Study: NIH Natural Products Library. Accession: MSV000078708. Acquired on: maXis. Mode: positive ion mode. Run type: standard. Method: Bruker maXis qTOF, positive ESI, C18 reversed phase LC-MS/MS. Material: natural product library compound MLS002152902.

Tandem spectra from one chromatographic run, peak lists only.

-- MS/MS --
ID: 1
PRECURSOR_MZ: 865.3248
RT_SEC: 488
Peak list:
	(153.051,0.73)
	(163.078,0.74)
	(226.953,0.68)
	(249.052,0.63)
	(284.021,0.71)
	(320.859,0.73)
	(339.255,1.00)
	(343.082,0.82)
	(352.808,0.63)
	(399.130,0.97)
	(411.320,0.77)
	(486.338,0.81)
	(524.152,0.94)
	(583.906,0.73)

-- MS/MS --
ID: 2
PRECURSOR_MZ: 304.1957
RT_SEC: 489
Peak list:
	(123.915,0.40)
	(145.000,0.37)
	(177.126,0.09)
	(179.156,0.36)
	(212.239,1.00)
	(220.997,0.31)
	(234.112,0.24)
	(253.931,0.09)
	(275.163,0.37)
	(289.149,0.36)
	(302.181,0.35)

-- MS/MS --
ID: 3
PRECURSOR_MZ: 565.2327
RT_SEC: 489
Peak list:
	(147.116,0.27)
	(158.966,0.27)
	(213.112,0.25)
	(226.951,0.25)
	(283.287,0.36)
	(324.341,0.23)
	(414.168,0.24)
	(453.430,0.24)
	(479.747,0.29)
	(488.756,0.23)
	(532.359,0.23)
	(562.347,0.44)
	(562.852,0.23)
	(563.369,1.00)

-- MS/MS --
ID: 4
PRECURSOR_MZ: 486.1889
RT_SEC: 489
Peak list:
	(129.991,0.11)
	(145.960,0.09)
	(205.109,0.09)
	(244.089,0.08)
	(262.101,0.36)
	(265.857,0.11)
	(325.346,0.09)
	(328.113,0.10)
	(374.229,1.00)
	(375.237,0.41)
	(439.357,0.09)
	(455.735,0.09)
	(480.685,0.11)
	(482.258,0.09)

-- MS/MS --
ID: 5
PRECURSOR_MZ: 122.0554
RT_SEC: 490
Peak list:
	(106.064,0.85)
	(106.285,0.11)
	(107.075,1.00)

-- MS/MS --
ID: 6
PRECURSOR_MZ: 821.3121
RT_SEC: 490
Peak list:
	(108.951,0.62)
	(120.161,0.73)
	(122.103,0.62)
	(192.097,0.62)
	(226.950,1.00)
	(227.960,0.66)
	(257.931,0.73)
	(265.147,0.66)
	(410.338,0.66)
	(587.038,0.68)
	(609.272,0.89)
	(659.522,0.69)
	(818.613,0.80)
	(819.656,0.65)

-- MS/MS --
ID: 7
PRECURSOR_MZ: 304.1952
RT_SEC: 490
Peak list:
	(117.958,0.35)
	(156.802,0.04)
	(159.115,0.13)
	(207.089,0.10)
	(212.240,1.00)
	(213.242,0.23)
	(247.118,0.34)
	(275.150,0.19)

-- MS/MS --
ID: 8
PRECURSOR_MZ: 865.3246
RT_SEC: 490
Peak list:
	(135.003,0.73)
	(226.945,1.00)
	(243.951,0.67)
	(252.877,0.55)
	(319.105,0.65)
	(472.106,0.64)
	(495.087,0.61)
	(495.924,0.64)
	(780.555,0.52)
	(820.197,0.55)
	(829.526,0.57)
	(845.052,0.76)
	(862.583,0.57)
	(862.644,0.76)

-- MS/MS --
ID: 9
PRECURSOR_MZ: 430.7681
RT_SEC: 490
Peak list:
	(130.918,0.41)
	(159.965,0.26)
	(182.889,0.32)
	(188.946,0.37)
	(194.957,0.25)
	(208.883,0.34)
	(216.918,0.26)
	(230.941,0.25)
	(290.916,0.41)
	(311.289,1.00)
	(312.297,0.31)
	(387.248,0.24)
	(428.344,0.23)
	(429.211,0.26)

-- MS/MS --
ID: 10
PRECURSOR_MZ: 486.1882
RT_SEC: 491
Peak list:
	(129.987,0.37)
	(134.086,0.47)
	(142.951,0.34)
	(147.114,0.46)
	(158.965,0.45)
	(221.803,0.39)
	(262.103,0.91)
	(262.258,0.49)
	(265.079,0.50)
	(287.171,0.45)
	(374.226,1.00)
	(375.257,0.35)
	(379.816,0.42)
	(407.280,0.43)

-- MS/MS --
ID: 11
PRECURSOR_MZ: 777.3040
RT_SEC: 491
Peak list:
	(107.981,0.54)
	(197.136,0.53)
	(218.914,0.58)
	(221.092,0.55)
	(226.949,1.00)
	(239.094,0.55)
	(253.885,0.58)
	(312.298,0.54)
	(422.306,0.54)
	(442.296,0.67)
	(549.421,0.72)
	(705.533,0.59)
	(774.488,0.70)
	(775.531,0.69)

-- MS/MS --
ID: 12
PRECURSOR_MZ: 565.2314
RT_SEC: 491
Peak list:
	(158.964,0.19)
	(190.025,0.16)
	(207.958,0.19)
	(237.116,0.19)
	(240.953,0.20)
	(252.175,0.16)
	(320.857,0.19)
	(424.283,0.16)
	(467.878,0.18)
	(471.100,0.16)
	(523.402,0.17)
	(532.354,0.16)
	(562.873,0.20)
	(563.378,1.00)

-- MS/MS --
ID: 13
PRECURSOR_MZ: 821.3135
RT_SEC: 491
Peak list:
	(129.993,0.67)
	(158.967,0.66)
	(192.014,0.66)
	(226.947,0.82)
	(371.173,0.62)
	(381.198,0.84)
	(467.125,0.58)
	(482.197,0.63)
	(485.836,0.66)
	(661.349,0.58)
	(678.414,0.61)
	(817.675,0.63)
	(818.574,1.00)
	(819.526,0.61)

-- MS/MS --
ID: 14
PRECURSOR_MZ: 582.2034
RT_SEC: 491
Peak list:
	(107.979,0.81)
	(184.892,0.67)
	(188.110,0.80)
	(251.225,0.59)
	(254.256,0.70)
	(299.241,0.58)
	(449.056,0.62)
	(452.276,0.68)
	(467.246,0.64)
	(539.853,0.64)
	(544.260,0.68)
	(554.373,0.83)
	(579.373,0.83)
	(580.413,1.00)

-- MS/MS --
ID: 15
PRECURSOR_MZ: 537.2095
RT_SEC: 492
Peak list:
	(128.139,0.96)
	(194.055,0.91)
	(194.899,0.75)
	(209.252,0.96)
	(265.994,0.79)
	(282.279,0.77)
	(283.259,0.79)
	(293.134,0.88)
	(377.168,0.75)
	(423.263,0.79)
	(490.290,0.82)
	(506.288,0.84)
	(534.332,0.88)
	(535.365,1.00)

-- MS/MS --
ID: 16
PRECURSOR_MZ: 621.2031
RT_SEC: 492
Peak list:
	(216.917,0.58)
	(226.949,0.59)
	(283.278,0.71)
	(312.298,0.66)
	(468.839,0.96)
	(478.324,0.59)
	(494.972,0.78)
	(557.268,0.58)
	(559.398,0.58)
	(586.243,0.60)
	(615.434,0.66)
	(618.427,1.00)
	(618.441,0.58)
	(619.425,0.93)

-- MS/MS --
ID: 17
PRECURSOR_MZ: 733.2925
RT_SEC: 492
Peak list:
	(129.983,0.85)
	(151.070,0.80)
	(305.139,0.91)
	(311.293,0.87)
	(329.228,0.82)
	(334.812,0.78)
	(400.803,0.80)
	(437.869,0.80)
	(620.049,1.00)
	(635.331,0.93)
	(701.398,0.89)
	(729.505,0.80)
	(730.097,0.82)
	(731.523,0.96)

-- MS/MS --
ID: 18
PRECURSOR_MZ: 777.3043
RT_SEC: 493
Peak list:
	(158.130,0.69)
	(230.195,0.60)
	(266.117,0.59)
	(291.905,0.79)
	(296.150,0.56)
	(329.188,0.54)
	(381.318,0.62)
	(469.196,0.54)
	(563.415,0.59)
	(607.897,0.55)
	(663.386,0.66)
	(665.449,1.00)
	(721.336,0.54)
	(775.531,0.64)

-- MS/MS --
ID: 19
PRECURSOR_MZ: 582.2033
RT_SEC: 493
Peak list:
	(135.003,0.64)
	(158.822,0.75)
	(158.962,0.58)
	(161.016,0.62)
	(184.973,0.58)
	(196.201,0.75)
	(243.933,0.78)
	(283.274,0.68)
	(331.184,0.77)
	(492.446,0.67)
	(513.392,0.59)
	(547.342,0.64)
	(579.384,1.00)
	(580.380,0.71)

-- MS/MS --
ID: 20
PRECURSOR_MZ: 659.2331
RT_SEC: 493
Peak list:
	(223.145,0.85)
	(269.146,0.66)
	(306.198,0.48)
	(333.145,0.38)
	(353.206,0.53)
	(386.235,0.40)
	(418.276,0.40)
	(446.234,0.35)
	(465.343,0.31)
	(547.323,0.40)
	(548.346,0.32)
	(577.455,0.54)
	(599.431,1.00)
	(600.443,0.57)

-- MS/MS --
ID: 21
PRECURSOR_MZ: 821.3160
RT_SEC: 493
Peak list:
	(151.073,0.84)
	(193.047,0.79)
	(227.954,0.98)
	(242.110,0.82)
	(259.917,0.77)
	(263.167,0.93)
	(347.906,0.84)
	(407.280,0.79)
	(414.268,0.79)
	(436.251,0.82)
	(439.533,0.80)
	(709.640,0.80)
	(817.556,1.00)
	(817.617,0.79)

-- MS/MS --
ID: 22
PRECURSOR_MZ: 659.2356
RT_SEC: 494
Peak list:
	(139.122,0.68)
	(206.137,0.43)
	(223.148,0.79)
	(269.153,1.00)
	(270.149,0.41)
	(333.131,0.51)
	(335.193,0.67)
	(353.214,0.51)
	(417.265,0.66)
	(487.330,0.43)
	(547.330,0.98)
	(577.464,0.71)
	(599.435,0.51)
	(600.451,0.46)

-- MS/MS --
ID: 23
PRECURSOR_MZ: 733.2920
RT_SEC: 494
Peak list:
	(173.139,0.79)
	(226.956,1.00)
	(245.251,0.79)
	(266.139,0.76)
	(289.170,0.76)
	(334.878,0.75)
	(349.196,0.73)
	(371.142,0.84)
	(415.701,0.81)
	(425.341,0.73)
	(569.360,0.75)
	(641.925,0.78)
	(665.430,1.00)
	(690.545,0.94)

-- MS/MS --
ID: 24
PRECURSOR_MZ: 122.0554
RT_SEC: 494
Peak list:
	(106.066,0.89)
	(107.074,1.00)
	(108.076,0.25)
	(120.080,0.27)

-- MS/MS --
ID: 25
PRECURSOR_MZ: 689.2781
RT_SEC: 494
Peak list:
	(108.084,0.54)
	(129.988,0.55)
	(149.095,0.53)
	(218.919,0.53)
	(339.134,0.56)
	(408.208,0.64)
	(546.360,0.50)
	(550.849,0.51)
	(577.399,0.50)
	(580.354,0.50)
	(585.392,0.52)
	(653.926,0.52)
	(685.440,0.57)
	(686.437,1.00)

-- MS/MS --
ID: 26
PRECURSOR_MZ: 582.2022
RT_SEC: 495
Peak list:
	(129.055,0.49)
	(175.947,1.00)
	(208.952,0.65)
	(226.952,0.47)
	(243.128,0.72)
	(243.947,0.57)
	(283.261,0.90)
	(298.346,0.47)
	(299.344,0.64)
	(427.338,0.47)
	(463.351,0.66)
	(516.250,0.55)
	(536.920,0.67)
	(580.651,0.52)

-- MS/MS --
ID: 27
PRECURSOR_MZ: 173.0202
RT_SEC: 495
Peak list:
	(115.054,0.44)
	(119.079,0.37)
	(129.068,0.46)
	(134.100,0.39)
	(143.079,0.46)
	(145.077,0.32)
	(146.096,0.51)
	(147.092,0.54)
	(155.057,0.40)
	(156.072,0.60)
	(157.091,1.00)
	(158.093,0.51)
	(159.088,0.83)
	(160.097,0.90)

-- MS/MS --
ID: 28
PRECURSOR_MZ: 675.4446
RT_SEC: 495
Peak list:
	(114.095,0.38)
	(128.108,0.24)
	(149.131,0.24)
	(198.188,0.23)
	(221.081,0.24)
	(240.223,0.23)
	(297.095,0.29)
	(303.306,0.40)
	(313.156,0.25)
	(321.316,0.34)
	(322.324,0.34)
	(338.340,1.00)
	(339.348,0.57)
	(504.251,0.28)

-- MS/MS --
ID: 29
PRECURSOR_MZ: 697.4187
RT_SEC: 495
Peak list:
	(158.962,0.05)
	(226.955,0.06)
	(229.094,0.06)
	(308.266,0.06)
	(311.291,0.07)
	(360.323,1.00)
	(361.325,0.30)
	(637.261,0.08)
	(653.273,0.06)
	(655.320,0.13)
	(656.335,0.06)
	(677.807,0.06)
	(694.480,0.07)
	(694.757,0.07)

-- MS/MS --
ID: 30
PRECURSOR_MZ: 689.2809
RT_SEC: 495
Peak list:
	(122.068,0.66)
	(167.109,0.62)
	(197.975,0.73)
	(248.968,0.65)
	(359.019,0.75)
	(369.423,0.63)
	(459.363,0.66)
	(537.363,0.66)
	(610.309,0.66)
	(621.424,0.85)
	(621.665,0.67)
	(686.419,0.96)
	(686.458,0.73)
	(687.545,1.00)
